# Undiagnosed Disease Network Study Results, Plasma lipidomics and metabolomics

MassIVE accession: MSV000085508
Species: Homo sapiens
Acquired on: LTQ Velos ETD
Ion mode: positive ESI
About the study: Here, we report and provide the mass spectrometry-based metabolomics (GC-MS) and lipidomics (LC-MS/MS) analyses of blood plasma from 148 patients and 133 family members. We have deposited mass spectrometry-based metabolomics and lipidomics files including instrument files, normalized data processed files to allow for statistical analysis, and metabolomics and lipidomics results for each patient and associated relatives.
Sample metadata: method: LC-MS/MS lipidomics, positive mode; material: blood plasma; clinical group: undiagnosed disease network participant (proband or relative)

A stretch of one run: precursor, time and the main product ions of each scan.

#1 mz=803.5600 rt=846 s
* 184.0727, 7
* 219.1740, 100
* 220.1775, 77
* 221.1807, 18

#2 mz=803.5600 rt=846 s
* 203.0164, 5
* 204.0160, 4
* 219.0553, 100
* 220.0575, 74
* 221.0530, 15
* 729.4622, 4
* 730.3676, 8
* 785.1777, 9
* 786.2867, 36

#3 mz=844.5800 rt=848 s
* 264.2751, 56
* 502.5294, 100
* 520.4868, 40
* 584.4915, 28
* 682.5234, 26
* 759.3709, 22
* 784.4557, 32
* 785.5118, 88
* 786.8701, 24
* 787.6637, 24
* 788.3776, 29
* 825.6679, 31
* 826.5835, 40
* 827.8826, 23

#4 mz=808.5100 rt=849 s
* 152.0066, 18
* 219.1742, 11
* 220.1776, 6
* 241.1562, 10
* 242.1596, 5
* 370.1734, 42
* 371.1764, 31
* 372.1787, 4
* 588.3406, 14
* 589.3433, 33
* 590.3471, 8
* 808.5128, 100

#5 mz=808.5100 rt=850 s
* 241.1174, 8
* 242.1063, 5
* 370.1761, 53
* 371.1904, 36
* 372.1717, 6
* 588.3596, 43
* 589.3515, 100
* 590.3220, 25

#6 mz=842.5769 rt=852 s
* 309.0131, 14
* 515.4836, 11
* 539.3191, 20
* 631.3748, 27
* 698.6191, 9
* 757.3810, 100
* 758.1320, 11
* 765.4264, 8
* 778.6501, 14
* 786.4265, 20
* 806.3121, 47
* 807.4816, 37
* 812.4018, 8
* 825.0070, 11

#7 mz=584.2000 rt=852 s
* 237.0793, 100
* 238.0799, 33
* 239.0759, 57
* 311.0977, 6
* 313.0952, 6

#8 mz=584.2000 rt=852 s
* 237.1083, 20
* 238.0954, 8
* 239.1035, 14
* 373.1349, 5
* 534.0687, 10
* 535.1110, 100

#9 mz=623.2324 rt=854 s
* 185.1012, 4
* 293.2847, 3
* 313.2339, 22
* 337.2196, 6
* 367.3601, 6
* 490.3563, 3
* 511.2691, 13
* 538.0161, 5
* 560.8392, 4
* 563.3488, 8
* 567.2998, 100
* 587.6732, 4
* 605.4098, 11
* 614.8334, 8

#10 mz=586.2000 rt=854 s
* 237.0793, 64
* 238.0799, 43
* 239.0758, 100
* 240.0770, 23
* 241.0721, 17
* 313.0952, 8

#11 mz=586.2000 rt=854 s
* 237.0788, 9
* 238.0921, 8
* 239.0776, 19
* 240.0863, 5
* 241.1165, 4
* 373.1923, 3
* 535.3663, 3
* 536.3383, 13
* 537.1352, 100

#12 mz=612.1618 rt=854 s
* 207.0328, 5
* 223.0636, 73
* 225.0428, 17
* 267.0004, 4
* 281.0510, 68
* 285.0098, 8
* 297.0830, 9
* 299.0614, 49
* 355.0696, 100

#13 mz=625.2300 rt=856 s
* 169.0389, 45
* 313.2549, 97
* 314.3892, 97
* 368.2324, 43
* 434.9674, 100
* 500.3132, 87
* 501.5997, 74
* 525.7543, 43
* 551.3005, 52
* 567.3039, 84
* 569.4879, 90
* 589.3004, 41
* 605.4124, 43
* 609.1296, 43

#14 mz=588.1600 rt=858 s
* 237.1282, 4
* 238.0372, 5
* 239.0652, 15
* 240.1278, 9
* 241.0710, 11
* 375.1245, 4
* 537.1086, 4
* 538.3347, 17
* 539.1301, 100

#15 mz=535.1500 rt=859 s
* 163.0603, 14
* 207.0325, 7
* 221.0841, 10
* 223.0807, 5
* 225.0424, 12
* 227.0393, 6
* 237.0792, 100
* 238.0797, 27
* 239.0757, 56
* 241.0378, 5
* 311.0977, 28
* 312.0987, 15
* 313.0951, 34
* 343.0155, 6

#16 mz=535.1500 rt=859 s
* 237.0971, 100
* 238.1040, 36
* 239.0677, 70
* 311.1408, 18
* 312.1533, 9
* 313.1100, 25

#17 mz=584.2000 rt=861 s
* 237.0792, 100
* 238.0797, 32
* 239.0757, 53
* 311.0978, 5
* 313.0952, 6

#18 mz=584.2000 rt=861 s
* 237.0393, 20
* 238.0620, 7
* 239.0419, 14
* 313.0807, 4
* 373.0638, 5
* 534.1622, 8
* 535.0869, 100

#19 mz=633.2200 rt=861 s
* 306.8744, 37
* 327.1536, 28
* 371.2126, 35
* 475.0864, 38
* 497.0056, 24
* 541.3873, 26
* 545.4865, 31
* 563.0953, 31
* 571.4313, 40
* 573.4379, 75
* 575.5017, 31
* 599.3704, 35
* 614.8414, 39
* 615.6387, 100

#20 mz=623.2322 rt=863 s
* 157.0463, 22
* 169.0034, 22
* 175.1325, 21
* 181.1368, 28
* 183.1624, 22
* 195.1387, 30
* 239.1662, 21
* 293.2109, 31
* 313.2447, 94
* 367.2412, 33
* 533.3283, 25
* 562.5739, 21
* 567.3638, 100
* 617.5799, 26

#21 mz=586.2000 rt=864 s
* 237.0791, 64
* 238.0796, 42
* 239.0756, 100
* 240.0766, 20
* 241.0715, 15
* 313.0948, 8
* 315.0917, 4

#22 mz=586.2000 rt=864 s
* 237.0153, 8
* 238.0081, 7
* 239.0197, 16
* 240.0788, 4
* 241.0008, 4
* 313.1034, 3
* 375.0146, 3
* 536.2631, 11
* 537.0621, 100

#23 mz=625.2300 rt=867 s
* 159.1396, 20
* 195.1415, 25
* 239.1491, 18
* 311.0091, 18
* 313.1907, 100
* 314.1876, 73
* 315.3150, 15
* 368.1501, 30
* 534.5206, 19
* 540.0291, 27
* 567.4938, 17
* 569.3715, 21
* 606.6536, 21
* 607.4497, 60

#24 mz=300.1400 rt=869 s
* 113.0436, 38
* 137.0381, 11
* 164.1123, 9
* 168.1073, 12
* 169.1600, 9
* 186.1852, 11
* 210.0385, 10
* 227.8450, 13
* 240.0974, 28
* 245.0889, 12
* 254.2583, 12
* 265.0684, 17
* 282.2622, 75
* 283.1406, 100

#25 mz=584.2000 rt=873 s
* 236.9787, 19
* 237.9840, 7
* 238.9754, 13
* 372.9092, 4
* 534.9825, 100

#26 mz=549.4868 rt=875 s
* 121.0905, 6
* 123.0252, 11
* 135.0514, 12
* 137.1247, 7
* 149.0645, 10
* 219.1998, 14
* 237.1924, 70
* 239.1527, 48
* 293.2371, 14
* 475.3977, 13
* 531.4172, 17
* 540.7951, 17
* 541.4722, 5
* 549.4926, 100

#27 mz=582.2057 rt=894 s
* 237.0448, 37
* 311.0861, 20
* 371.0288, 7
* 533.0947, 100

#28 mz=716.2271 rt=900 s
* 149.0448, 11
* 221.0844, 5
* 223.0638, 14
* 225.0430, 8
* 237.0793, 67
* 266.9986, 13
* 281.0511, 26
* 285.0097, 22
* 299.0616, 17
* 341.0174, 52
* 355.0698, 100
* 359.0285, 32
* 371.1006, 6
* 429.0881, 17

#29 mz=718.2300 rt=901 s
* 237.0790, 100
* 238.0800, 22
* 239.0755, 30
* 281.0513, 26
* 283.0484, 20
* 285.0094, 24
* 299.0604, 20
* 341.0167, 40
* 343.0147, 54
* 355.0692, 79
* 356.0700, 54
* 357.0673, 99
* 359.0285, 30
* 361.0255, 28

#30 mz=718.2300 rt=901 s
* 355.0572, 16
* 357.1628, 17
* 371.0481, 19
* 373.1002, 21
* 429.0497, 49
* 430.0782, 37
* 431.0932, 98
* 445.1030, 21
* 446.1132, 16
* 447.1033, 47
* 653.2329, 11
* 668.1526, 21
* 669.1736, 100
* 683.2510, 60

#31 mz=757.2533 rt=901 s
* 184.0169, 59
* 351.0989, 28
* 465.1277, 44
* 495.3392, 31
* 574.3771, 26
* 615.4588, 43
* 627.3440, 30
* 660.3858, 28
* 671.9904, 24
* 696.2748, 25
* 697.4446, 59
* 698.4900, 100
* 738.7205, 86
* 739.4070, 75

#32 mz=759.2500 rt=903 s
* 184.0033, 100
* 267.9086, 28
* 280.9848, 29
* 391.2619, 29
* 579.0499, 23
* 678.4698, 50
* 683.2963, 49
* 699.2269, 100
* 700.3625, 34
* 701.7422, 33
* 723.4943, 34
* 729.2264, 59
* 740.7819, 44
* 741.6315, 77

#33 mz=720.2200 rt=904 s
* 357.1335, 21
* 373.1366, 25
* 429.0662, 17
* 430.0945, 16
* 431.0966, 88
* 432.0694, 47
* 433.0632, 70
* 447.0988, 45
* 448.0970, 20
* 449.0651, 29
* 655.1368, 15
* 670.5250, 62
* 671.1481, 100
* 685.1737, 78

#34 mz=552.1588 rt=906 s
* 149.0446, 10
* 237.0789, 16
* 281.0508, 40
* 299.0611, 25
* 341.0136, 5
* 359.0276, 4
* 383.1403, 16
* 384.1443, 22
* 415.0364, 20
* 439.2020, 33
* 440.2059, 100
* 495.2599, 3
* 496.2695, 20
* 503.1053, 4

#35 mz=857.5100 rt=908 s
* 282.9557, 100
* 575.4454, 41
* 597.4237, 90
* 601.2269, 3
* 615.4500, 8

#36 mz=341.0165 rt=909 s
* 73.0859, 4
* 97.1095, 7
* 209.1089, 8
* 223.2601, 4
* 244.9341, 4
* 267.1913, 12
* 281.0652, 5
* 283.1259, 7
* 285.2690, 4
* 299.2936, 8
* 323.2428, 27
* 325.0681, 100
* 325.9710, 59
* 327.0591, 7

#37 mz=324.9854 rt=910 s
* 123.0201, 12
* 127.0511, 14
* 137.1348, 12
* 183.1293, 9
* 195.0891, 11
* 237.0086, 10
* 251.1311, 10
* 265.0764, 24
* 266.2474, 12
* 267.1848, 16
* 279.2313, 20
* 293.2419, 12
* 306.2049, 31
* 307.2269, 100

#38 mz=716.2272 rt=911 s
* 149.0445, 12
* 221.0847, 6
* 223.0639, 13
* 225.0417, 8
* 237.0792, 61
* 266.9983, 11
* 281.0508, 23
* 285.0093, 23
* 299.0612, 16
* 341.0175, 44
* 355.0695, 100
* 359.0283, 29
* 371.0995, 5
* 429.0882, 13

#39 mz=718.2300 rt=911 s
* 357.1352, 17
* 371.1207, 23
* 372.0178, 12
* 373.0683, 17
* 429.0569, 37
* 430.0940, 28
* 431.0189, 93
* 445.1262, 21
* 446.0786, 13
* 447.0361, 33
* 653.0168, 14
* 668.3439, 26
* 669.1013, 100
* 683.0659, 76

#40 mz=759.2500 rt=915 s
* 184.0503, 57
* 351.2769, 34
* 503.0554, 31
* 504.1148, 25
* 618.5987, 56
* 635.5159, 27
* 653.6397, 65
* 687.2572, 29
* 699.8232, 69
* 700.6491, 86
* 701.6568, 26
* 713.4659, 28
* 740.6415, 47
* 741.5467, 100

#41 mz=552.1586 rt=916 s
* 147.0655, 10
* 149.0447, 30
* 163.0606, 4
* 167.0553, 4
* 221.0842, 12
* 237.0795, 3
* 281.0510, 100
* 299.0614, 70
* 326.9659, 6
* 341.0175, 16
* 344.9763, 8
* 359.0286, 9
* 415.0367, 60
* 503.1071, 17

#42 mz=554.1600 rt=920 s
* 149.0447, 41
* 151.0416, 12
* 281.0508, 79
* 282.0514, 33
* 283.0479, 89
* 299.0616, 54
* 300.0619, 29
* 301.0584, 59
* 343.0158, 15
* 361.0267, 13
* 415.0386, 11
* 416.0347, 17
* 417.0340, 100
* 505.1053, 37

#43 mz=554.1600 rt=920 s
* 236.9693, 5
* 469.3425, 10
* 504.9610, 98
* 521.0905, 11
* 535.7731, 5
* 537.0147, 100

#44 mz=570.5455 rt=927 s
* 121.0474, 4
* 123.0224, 5
* 135.0130, 9
* 137.0507, 5
* 149.0388, 5
* 153.0488, 4
* 207.1544, 6
* 225.1374, 47
* 271.3249, 7
* 272.2591, 100
* 328.3854, 17
* 371.2235, 6
* 496.4785, 14
* 553.4585, 18

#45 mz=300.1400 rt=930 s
* 99.0388, 8
* 112.0412, 11
* 164.9625, 7
* 168.1040, 9
* 168.9629, 10
* 215.8983, 9
* 218.0837, 7
* 241.2089, 13
* 245.1007, 9
* 257.3105, 18
* 258.2779, 11
* 282.1576, 87
* 283.1217, 100
* 291.7245, 11

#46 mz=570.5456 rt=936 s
* 123.0620, 4
* 135.0270, 10
* 137.0621, 4
* 149.0389, 6
* 152.9392, 5
* 163.0760, 4
* 207.2152, 4
* 225.1377, 52
* 271.3364, 5
* 272.2696, 100
* 328.3376, 15
* 496.4324, 16
* 514.3396, 11
* 553.4902, 9

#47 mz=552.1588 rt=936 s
* 147.0655, 9
* 149.0448, 29
* 163.0604, 6
* 167.0553, 3
* 221.0842, 10
* 237.0792, 7
* 281.0510, 100
* 299.0614, 67
* 326.9653, 6
* 341.0174, 14
* 344.9763, 7
* 359.0284, 9
* 415.0365, 57
* 503.1071, 18

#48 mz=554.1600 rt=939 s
* 147.0656, 15
* 149.0448, 45
* 151.0414, 13
* 281.0509, 88
* 282.0515, 38
* 283.0481, 100
* 299.0615, 55
* 300.0620, 26
* 301.0590, 65
* 343.0158, 17
* 415.0361, 14
* 416.0365, 12
* 417.0342, 94
* 505.1049, 38

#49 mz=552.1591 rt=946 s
* 147.0655, 10
* 149.0447, 28
* 163.0604, 5
* 221.0841, 9
* 237.0792, 7
* 281.0509, 100
* 299.0614, 64
* 326.9648, 6
* 341.0175, 13
* 344.9760, 6
* 355.0692, 3
* 359.0283, 9
* 415.0366, 52
* 503.1071, 16

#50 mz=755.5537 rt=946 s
* 184.0731, 100
* 185.0768, 11
* 570.5469, 38

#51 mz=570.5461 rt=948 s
* 120.9767, 5
* 123.0527, 6
* 134.9831, 10
* 136.9942, 5
* 149.1333, 6
* 151.0925, 5
* 207.0771, 4
* 225.1471, 49
* 254.2571, 20
* 272.2745, 100
* 328.3161, 18
* 496.5616, 15
* 514.3109, 8
* 553.3785, 9

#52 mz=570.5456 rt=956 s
* 121.0970, 4
* 123.0263, 5
* 135.0181, 9
* 137.0413, 4
* 149.1396, 5
* 151.0532, 3
* 158.1948, 4
* 207.1990, 5
* 225.1661, 41
* 254.2126, 22
* 271.2434, 5
* 272.2480, 100
* 328.2627, 14
* 496.5717, 13

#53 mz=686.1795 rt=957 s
* 207.0321, 7
* 223.0635, 57
* 225.0428, 18
* 266.9986, 10
* 281.0509, 55
* 285.0095, 16
* 297.0819, 7
* 299.0612, 36
* 341.0173, 13
* 355.0695, 100
* 359.0287, 9
* 371.1009, 5
* 429.0880, 17

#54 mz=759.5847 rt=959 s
* 281.0135, 32
* 282.1597, 38
* 355.1813, 16
* 429.1324, 16
* 503.0592, 23
* 618.6237, 19
* 640.5047, 18
* 697.3559, 19
* 699.5842, 57
* 700.5344, 66
* 701.4880, 100
* 741.5486, 90
* 742.7030, 37
* 750.9686, 26

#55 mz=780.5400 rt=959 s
* 184.0083, 100
* 184.9887, 20
* 185.9961, 5
* 464.1808, 4
* 724.4532, 10

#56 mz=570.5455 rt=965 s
* 121.0008, 5
* 123.0555, 5
* 134.9821, 7
* 148.9632, 5
* 151.0309, 4
* 163.0966, 5
* 207.1395, 4
* 225.1216, 42
* 254.2035, 21
* 271.3410, 6
* 272.2144, 100
* 328.3145, 17
* 496.5906, 11
* 553.2244, 5

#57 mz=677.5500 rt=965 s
* 184.0077, 100
* 185.0188, 35
* 186.0181, 16
* 659.5419, 14

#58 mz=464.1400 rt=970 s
* 147.0656, 4
* 149.0448, 25
* 151.0412, 9
* 166.9794, 3
* 167.0551, 4
* 341.0173, 18
* 342.0178, 16
* 343.0151, 100
* 344.9982, 3
* 359.0289, 10
* 360.0295, 10
* 361.0255, 64
* 373.4572, 3
* 431.0862, 36

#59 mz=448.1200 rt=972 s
* 147.0654, 9
* 149.0449, 23
* 150.0435, 10
* 151.0415, 17
* 226.0427, 4
* 326.9810, 6
* 327.9857, 10
* 342.0155, 26
* 343.0150, 46
* 344.0151, 100
* 360.0295, 12
* 361.0263, 32
* 362.0262, 70
* 432.0883, 5

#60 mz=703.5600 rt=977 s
* 184.0098, 100
* 185.0022, 30
* 186.0029, 12
* 684.4742, 4
* 685.5096, 15

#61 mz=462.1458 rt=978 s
* 149.0448, 20
* 154.1262, 5
* 181.9728, 5
* 198.8577, 5
* 226.0438, 7
* 276.2445, 4
* 290.0610, 4
* 341.0179, 33
* 341.8512, 6
* 342.0179, 100
* 342.9963, 6
* 359.0287, 24
* 360.0286, 69
* 430.0883, 34

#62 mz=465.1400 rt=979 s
* 109.1017, 8
* 147.0640, 9
* 149.0448, 12
* 150.0438, 9
* 225.0542, 8
* 341.0151, 9
* 342.0159, 32
* 343.0157, 39
* 344.0154, 100
* 360.0278, 17
* 361.0258, 29
* 362.0253, 70
* 404.3170, 11
* 432.0862, 46

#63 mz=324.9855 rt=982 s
* 109.0469, 6
* 121.1368, 25
* 193.0500, 7
* 194.0634, 9
* 211.1411, 7
* 211.8936, 11
* 224.8503, 8
* 249.2094, 9
* 267.2001, 28
* 278.8065, 16
* 295.3458, 6
* 306.1988, 41
* 307.3366, 100
* 308.2661, 6

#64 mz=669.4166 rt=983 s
* 445.1549, 10
* 447.1742, 11
* 543.6656, 13
* 544.5443, 24
* 545.4308, 42
* 609.1384, 8
* 610.8781, 21
* 611.5034, 100
* 613.3585, 8
* 619.8903, 8
* 634.5795, 10
* 638.8845, 16
* 651.4788, 29
* 652.5754, 10

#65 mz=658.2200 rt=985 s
* 163.0603, 7
* 237.0793, 100
* 238.0798, 31
* 239.0759, 42
* 311.0978, 6
* 313.0955, 4

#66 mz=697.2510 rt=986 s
* 283.3147, 5
* 514.5090, 6
* 516.6520, 10
* 517.5912, 23
* 519.5322, 5
* 534.3780, 7
* 535.6283, 6
* 552.5682, 4
* 567.3349, 8
* 637.7861, 5
* 638.4449, 100
* 678.4330, 5
* 679.3206, 8
* 680.4943, 8

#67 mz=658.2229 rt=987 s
* 163.0602, 5
* 165.0567, 4
* 237.0792, 90
* 238.0797, 51
* 239.0757, 100
* 240.0767, 21
* 241.0719, 12
* 313.0949, 7

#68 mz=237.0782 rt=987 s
* 103.9671, 43
* 109.8488, 3
* 163.1768, 28
* 165.1327, 5
* 177.0200, 6
* 178.9996, 3
* 180.1943, 4
* 191.1848, 25
* 195.9344, 6
* 201.0272, 10
* 218.0468, 22
* 219.2205, 100
* 223.0152, 13
* 224.0825, 4

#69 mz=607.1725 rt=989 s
* 132.9388, 7
* 148.9259, 6
* 162.9712, 83
* 180.8615, 6
* 206.9573, 4
* 237.0242, 100
* 281.0627, 6
* 311.0550, 84
* 355.0051, 4
* 385.0305, 77
* 429.0401, 5

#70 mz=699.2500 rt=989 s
* 241.2977, 17
* 253.0554, 13
* 324.1256, 8
* 379.3726, 13
* 515.6197, 25
* 516.4301, 19
* 535.5684, 6
* 612.4667, 27
* 638.5966, 13
* 639.3316, 100
* 640.4783, 10
* 653.5962, 8
* 681.6322, 11
* 682.5210, 7

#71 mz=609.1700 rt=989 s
* 149.0276, 11
* 162.9532, 99
* 163.9591, 22
* 164.9852, 28
* 180.9317, 11
* 237.0016, 100
* 238.0356, 44
* 239.0002, 63
* 311.0042, 73
* 312.0309, 40
* 313.0259, 65
* 385.0291, 47
* 386.0305, 30
* 387.0078, 71

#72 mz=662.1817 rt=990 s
* 239.0858, 8
* 240.2481, 4
* 241.0935, 5
* 611.3882, 5
* 612.4183, 16
* 613.1582, 100

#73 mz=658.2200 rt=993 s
* 163.0604, 6
* 237.0792, 100
* 238.0796, 31
* 239.0757, 42
* 311.0975, 5
* 313.0948, 4

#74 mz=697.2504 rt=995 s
* 269.2494, 5
* 446.4763, 5
* 511.1814, 6
* 535.6066, 4
* 561.5911, 5
* 638.5148, 100
* 649.7925, 11
* 651.1854, 6
* 665.2607, 5
* 679.4901, 7

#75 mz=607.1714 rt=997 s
* 133.0452, 6
* 149.0114, 6
* 162.9953, 89
* 180.9151, 7
* 207.0877, 5
* 237.0518, 98
* 281.1136, 5
* 311.0945, 100
* 355.0273, 4
* 385.0815, 93
* 429.0989, 4

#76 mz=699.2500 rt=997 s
* 246.1953, 15
* 250.1037, 14
* 355.1297, 51
* 356.0978, 36
* 421.4749, 13
* 509.5648, 23
* 577.7885, 100
* 591.4633, 26
* 592.0763, 13
* 596.2216, 24
* 639.6036, 86
* 640.3826, 21
* 680.5255, 21
* 687.8292, 39

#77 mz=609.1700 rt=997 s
* 149.0449, 22
* 163.0604, 100
* 164.0596, 11
* 165.0568, 18
* 181.0710, 19
* 225.0421, 14
* 237.0794, 42
* 238.0801, 14
* 239.0760, 20
* 281.0509, 19
* 283.0491, 15
* 299.0615, 9
* 311.0967, 12
* 313.0953, 11

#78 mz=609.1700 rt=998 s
* 133.0539, 9
* 148.9718, 10
* 163.0000, 100
* 163.9910, 24
* 165.0324, 27
* 237.0856, 93
* 238.0791, 28
* 239.1880, 39
* 311.0996, 72
* 312.2249, 30
* 313.1081, 61
* 385.1529, 35
* 386.1467, 23
* 387.1765, 78

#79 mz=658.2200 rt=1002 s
* 163.0602, 6
* 237.0792, 100
* 238.0796, 28
* 239.0754, 38
* 311.0980, 5
* 313.0950, 4

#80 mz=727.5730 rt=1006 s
* 184.0235, 100
* 709.5494, 13

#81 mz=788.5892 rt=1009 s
* 184.0731, 100

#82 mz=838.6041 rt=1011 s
* 146.9817, 65
* 147.9857, 4
* 184.0731, 10
* 547.4742, 4
* 548.4752, 33
* 569.4554, 17
* 570.4567, 100
* 653.5430, 7
* 655.3722, 3
* 693.4432, 7
* 694.4500, 71
* 753.5239, 43

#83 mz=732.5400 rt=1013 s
* 184.0173, 100
* 185.0459, 29
* 186.0280, 11

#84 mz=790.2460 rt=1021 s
* 149.0446, 18
* 184.0730, 19
* 223.0635, 15
* 225.0427, 11
* 237.0793, 69
* 266.9988, 19
* 281.0511, 42
* 285.0096, 31
* 299.0618, 26
* 341.0175, 52
* 355.0698, 100
* 359.0283, 32
* 415.0367, 9
* 429.0880, 10

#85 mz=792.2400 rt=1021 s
* 149.0446, 5
* 184.0731, 100
* 237.0790, 23
* 238.0801, 6
* 281.0510, 13
* 285.0100, 9
* 299.0608, 8
* 341.0174, 11
* 342.0182, 6
* 343.0150, 8
* 355.0701, 21
* 356.0701, 13
* 357.0674, 20
* 359.0269, 6

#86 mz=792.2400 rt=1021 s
* 184.0189, 15
* 281.0896, 22
* 357.0700, 16
* 371.1064, 15
* 429.0907, 20
* 430.0945, 15
* 431.0970, 30
* 447.1132, 18
* 503.0410, 27
* 504.0755, 27
* 505.0732, 83
* 742.4182, 27
* 743.1649, 100
* 757.1165, 47

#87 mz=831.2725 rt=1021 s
* 183.9965, 100
* 185.1214, 23
* 355.0468, 5
* 415.0652, 6
* 445.0699, 5
* 489.1325, 8
* 545.4891, 6
* 637.2258, 6
* 710.9653, 12
* 727.0090, 20
* 750.5605, 4
* 771.1500, 8
* 814.3877, 5
* 815.5812, 4

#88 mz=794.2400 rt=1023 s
* 124.9995, 4
* 184.0731, 100
* 185.0767, 14

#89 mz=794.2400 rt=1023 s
* 183.9791, 100
* 184.9615, 16
* 280.9691, 9
* 282.9634, 11
* 430.9696, 16
* 432.0956, 10
* 433.0188, 9
* 504.9823, 31
* 505.9725, 16
* 507.0027, 35
* 735.3013, 15
* 744.4543, 25
* 745.0895, 63
* 759.1273, 31

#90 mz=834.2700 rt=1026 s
* 184.1507, 11
* 207.9805, 13
* 262.1068, 11
* 627.6219, 29
* 649.5453, 100
* 667.5189, 11
* 713.1025, 10
* 729.1327, 9
* 747.4590, 57
* 749.3545, 10
* 752.5975, 13
* 774.5297, 16
* 815.7119, 12
* 817.5468, 20

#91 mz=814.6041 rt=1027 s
* 146.9816, 39
* 184.0730, 10
* 341.3034, 4
* 342.3076, 4
* 513.2377, 4
* 609.4872, 21
* 629.5426, 7
* 631.4691, 100
* 755.4615, 11
* 814.5999, 3
